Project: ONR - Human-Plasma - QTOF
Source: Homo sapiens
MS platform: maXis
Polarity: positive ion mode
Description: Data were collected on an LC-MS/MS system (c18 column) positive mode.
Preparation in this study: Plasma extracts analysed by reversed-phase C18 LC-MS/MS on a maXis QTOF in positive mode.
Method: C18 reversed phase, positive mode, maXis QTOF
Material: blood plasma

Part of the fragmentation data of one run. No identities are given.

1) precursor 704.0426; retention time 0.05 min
582.0153 5, 602.0270 17, 644.0120 100, 645.0081 13

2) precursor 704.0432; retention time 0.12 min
582.0146 4, 602.0223 15, 603.0206 5, 644.0118 100, 645.0121 20

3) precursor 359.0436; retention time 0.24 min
126.9736 8, 132.0027 22, 146.0186 13, 160.0347 5, 175.0454 5, 178.0092 3, 189.0620 6, 199.9904 33, 204.0242 28, 226.0074 7, 241.0175 4, 243.0314 6, 255.0332 26, 257.0489 12, 269.0480 100, 270.0529 8, 271.0639 4, 287.0574 8, 301.0374 38, 302.0420 4, 315.0536 6, 359.0432 57

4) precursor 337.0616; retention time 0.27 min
132.0029 56, 134.0193 5, 138.0522 11, 146.0190 48, 160.0341 11, 175.0446 24, 178.0085 25, 182.0422 6, 189.0610 5, 203.0760 35, 204.0241 80, 205.0283 5, 217.0553 10, 221.0501 14, 221.0867 5, 233.0505 17, 235.0665 9, 247.0667 9, 261.0457 13, 279.0559 74, 280.0568 7, 337.0613 100

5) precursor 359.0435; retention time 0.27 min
120.0036 6, 132.0019 27, 134.0197 6, 138.0524 7, 146.0190 15, 154.9680 8, 160.0350 8, 160.0600 8, 178.0069 6, 191.0411 7, 199.9906 36, 204.0246 30, 226.0047 9, 227.0164 6, 243.0297 9, 255.0325 27, 257.0483 26, 269.0468 100, 270.0516 7, 283.0271 6, 301.0382 38, 359.0442 69

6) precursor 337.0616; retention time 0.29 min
132.0025 71, 138.0527 15, 146.0178 53, 160.0336 17, 175.0374 33, 178.0086 40, 189.0600 11, 203.0763 28, 204.0236 90, 205.0273 10, 221.0495 14, 231.0577 33, 233.0471 21, 243.0618 12, 247.0663 13, 261.0446 15, 279.0569 73, 289.0636 17, 305.0621 11, 317.0530 24, 331.0461 23, 337.0606 100

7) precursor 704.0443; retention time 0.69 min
602.0207 8, 622.0355 5, 644.0097 100, 645.0140 20

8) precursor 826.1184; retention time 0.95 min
146.0616 3, 188.0706 31, 189.0748 5, 205.0967 12, 206.1024 1, 249.0612 2, 540.0054 2, 621.9089 1, 622.0294 100, 623.0305 11, 624.0305 2, 644.0201 2

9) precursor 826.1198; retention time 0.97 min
146.0587 4, 159.0914 1, 188.0710 31, 189.0755 5, 205.0964 14, 206.0986 1, 209.0787 2, 249.0597 1, 540.0089 2, 621.9448 2, 622.0286 100, 623.0311 15, 624.0341 2, 644.0124 2

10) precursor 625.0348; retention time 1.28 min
331.9554 1, 393.9708 2, 413.9767 1, 415.9721 2, 455.9879 2, 475.9937 2, 477.9887 4, 540.0066 11, 541.0058 1, 558.0165 3, 622.0287 100, 623.0316 18

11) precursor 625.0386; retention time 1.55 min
331.9533 1, 393.9714 3, 413.9778 1, 415.9718 2, 455.9883 2, 475.9939 2, 477.9891 4, 540.0057 11, 541.0099 1, 558.0170 3, 622.0287 100, 623.0322 18

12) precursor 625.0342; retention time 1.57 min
331.9535 1, 393.9702 2, 413.9771 1, 415.9731 1, 455.9868 2, 475.9928 2, 477.9896 4, 540.0063 10, 541.0074 1, 558.0162 3, 622.0285 100, 623.0319 17

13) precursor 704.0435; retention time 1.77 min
602.0189 16, 644.0091 100, 645.0109 11, 685.9762 6

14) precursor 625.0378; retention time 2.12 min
331.9546 1, 393.9711 2, 413.9766 2, 415.9729 2, 455.9888 2, 475.9938 3, 477.9878 4, 540.0063 12, 541.0075 2, 558.0169 4, 622.0284 100, 623.0311 17

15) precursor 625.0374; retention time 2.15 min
331.9541 1, 393.9706 3, 413.9777 1, 415.9733 1, 455.9863 2, 475.9938 2, 477.9898 4, 540.0065 11, 541.0087 2, 558.0172 4, 622.0286 100, 623.0314 17

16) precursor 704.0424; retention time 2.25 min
602.0250 5, 644.0117 100, 645.0181 15

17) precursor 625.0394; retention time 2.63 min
331.9535 1, 393.9706 2, 413.9771 1, 415.9722 1, 455.9881 2, 475.9941 2, 477.9891 4, 540.0064 12, 541.0082 1, 558.0162 4, 622.0289 100, 623.0316 18

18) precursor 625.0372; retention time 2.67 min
331.9531 1, 393.9708 3, 413.9768 2, 415.9716 1, 455.9878 2, 475.9943 3, 477.9893 4, 540.0059 11, 541.0087 1, 558.0170 3, 622.0284 100, 623.0319 18

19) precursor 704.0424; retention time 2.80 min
602.0191 6, 644.0113 100, 645.0109 13

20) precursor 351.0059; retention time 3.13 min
190.1215 15, 208.1369 2, 349.1833 100

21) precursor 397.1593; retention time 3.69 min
361.1855 6, 397.1592 100

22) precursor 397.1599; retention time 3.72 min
234.1493 3, 361.1838 7, 397.1584 100

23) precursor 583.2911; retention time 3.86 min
267.1530 4, 525.2887 6, 558.0262 7, 583.2949 100

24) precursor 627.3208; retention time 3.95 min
395.9711 3, 477.9900 5, 541.0070 4, 541.9984 7, 560.0225 4, 569.3097 6, 623.0301 4, 624.0325 100, 625.0394 23, 627.3206 72

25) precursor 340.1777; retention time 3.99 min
81.0665 100, 102.0923 81, 145.0500 96

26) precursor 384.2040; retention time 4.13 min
178.1175 26, 183.1526 16, 205.1310 100, 384.1993 39

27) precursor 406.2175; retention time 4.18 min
205.1273 7, 207.0539 8, 246.1857 30, 264.1910 9, 403.7141 11, 406.2177 100

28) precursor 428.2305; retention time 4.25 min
425.2241 15, 426.2572 8, 428.2307 100

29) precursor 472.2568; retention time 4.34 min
133.0857 3, 144.0767 3, 177.1116 3, 277.0917 2, 469.2493 10, 469.7554 7, 472.2565 100

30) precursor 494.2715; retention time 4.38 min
133.0861 4, 177.1118 2, 190.1221 1, 217.0767 1, 304.1888 1, 332.2211 4, 333.0638 3, 333.2181 2, 463.2572 1, 491.1571 9, 491.2625 4, 491.7669 2, 492.1635 6, 492.2951 6, 494.2701 100

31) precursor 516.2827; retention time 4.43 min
89.0618 2, 133.0848 3, 218.1025 1, 241.1946 1, 287.1490 1, 513.2761 3, 513.7733 2, 516.2835 100

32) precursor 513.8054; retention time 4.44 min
251.0856 37, 331.2036 40, 510.3080 43, 511.3108 100, 512.2630 43

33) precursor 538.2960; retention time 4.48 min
147.0600 2, 319.0709 2, 535.2834 3, 536.2958 2, 538.2958 100

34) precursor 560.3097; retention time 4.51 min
89.0592 2, 133.0848 3, 196.0809 2, 217.0272 1, 387.2124 4, 557.2986 3, 557.8026 4, 558.3020 2, 560.3092 100

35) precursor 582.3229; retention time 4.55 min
89.0577 2, 129.0531 2, 133.0878 2, 144.0756 3, 166.0883 2, 177.1130 3, 558.0243 3, 579.3157 4, 579.8087 2, 582.3225 100

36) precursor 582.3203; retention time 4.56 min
579.3165 9, 582.3237 100

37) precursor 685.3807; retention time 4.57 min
498.9884 5, 682.3654 9, 685.3800 100

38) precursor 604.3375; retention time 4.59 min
133.0903 3, 600.7947 3, 601.3244 3, 602.3440 3, 604.3340 100

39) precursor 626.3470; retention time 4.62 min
144.0751 1, 289.9460 1, 331.9555 1, 353.9555 1, 393.9661 2, 394.9750 1, 415.9696 1, 416.9710 1, 456.9906 2, 476.9973 1, 477.9909 4, 478.9948 2, 479.9979 1, 540.0067 3, 541.0094 10, 542.0057 2, 559.0180 4, 560.0203 1, 622.0280 4, 623.0313 100, 624.0355 28, 626.3484 12

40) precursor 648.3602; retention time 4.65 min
133.0849 5, 516.9906 6, 622.0170 6, 648.3607 100

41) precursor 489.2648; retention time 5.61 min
241.1462 11, 271.1218 5, 315.1439 11, 329.1591 10, 373.1837 17, 489.2683 100

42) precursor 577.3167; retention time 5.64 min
164.9206 10, 285.1690 10, 329.1987 10, 359.1669 9, 403.1906 5, 577.3191 100

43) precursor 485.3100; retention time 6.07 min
157.0222 4, 483.2894 13, 485.3095 100

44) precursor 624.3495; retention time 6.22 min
255.2104 5, 256.2144 1, 273.2201 1, 331.9549 1, 393.9701 2, 413.9763 1, 415.9725 2, 455.9873 2, 475.9933 2, 477.9887 4, 540.0060 11, 541.0107 1, 558.0182 4, 622.0287 100

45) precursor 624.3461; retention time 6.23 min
255.2106 5, 331.9541 1, 351.9600 1, 393.9714 3, 413.9764 2, 415.9724 2, 455.9879 2, 475.9933 3, 477.9896 4, 540.0057 12, 541.0093 1, 558.0172 4, 622.0290 100

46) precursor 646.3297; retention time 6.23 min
137.0575 9, 451.2848 9, 452.2895 5, 453.2815 5, 469.2951 100, 470.2960 24, 511.3070 7, 644.0103 14

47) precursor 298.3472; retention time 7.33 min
81.0702 5, 99.0785 5, 158.1913 16, 186.2206 15, 298.3484 100

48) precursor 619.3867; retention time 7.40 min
125.9901 4, 269.9386 4, 289.9416 5, 290.9279 5, 329.9579 4, 331.9536 9, 333.9500 4, 351.9593 6, 353.9558 4, 373.9614 4, 391.9746 4, 393.9707 16, 413.9780 13, 415.9737 11, 455.9883 18, 457.9844 3, 475.9933 19, 477.9893 35, 478.9826 4, 540.0056 100, 541.0065 8, 558.0162 30

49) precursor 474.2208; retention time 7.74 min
140.0373 100, 141.0401 7, 142.0334 5, 402.2628 6

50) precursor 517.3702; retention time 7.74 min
343.2193 8, 440.2057 5, 446.2305 22, 447.2329 5, 448.2517 5, 517.3726 100

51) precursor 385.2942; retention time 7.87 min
297.2779 14, 324.3267 11, 385.2924 100

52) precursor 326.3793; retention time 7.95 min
51.6276 7, 186.2226 25, 326.3783 100

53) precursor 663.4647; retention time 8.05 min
87.0429 5, 663.4685 100

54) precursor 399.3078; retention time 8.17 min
311.2991 14, 399.3077 100

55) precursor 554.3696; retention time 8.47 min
211.0913 5, 311.2937 13, 550.6314 8, 551.6319 100, 552.6367 16, 554.3682 80

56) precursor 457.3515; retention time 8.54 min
80.9487 8, 343.2263 18, 457.3515 100

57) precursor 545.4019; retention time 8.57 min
137.0561 4, 308.7624 6, 543.3842 5, 545.4027 100

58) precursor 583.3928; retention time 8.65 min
558.0231 8, 580.3616 6, 583.3901 100

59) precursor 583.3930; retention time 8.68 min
80.9486 5, 387.2465 4, 583.3918 100

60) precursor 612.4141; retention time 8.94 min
254.8302 4, 275.0949 5, 283.2696 8, 284.2667 5, 311.1493 4, 609.3436 10, 610.3444 6, 610.5685 6, 612.4125 100

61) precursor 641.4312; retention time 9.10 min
107.9647 4, 197.0801 7, 198.8593 4, 255.2325 5, 283.2617 14, 311.2949 13, 638.6096 12, 641.4355 100

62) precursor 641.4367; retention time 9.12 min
82.9437 3, 198.8632 4, 283.2640 18, 284.2652 7, 311.2956 12, 638.6223 5, 641.4355 100

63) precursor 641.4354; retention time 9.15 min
121.0134 6, 283.2660 21, 284.2658 7, 311.2937 15, 312.2920 6, 607.3891 3, 638.6103 5, 639.6070 4, 641.4331 100
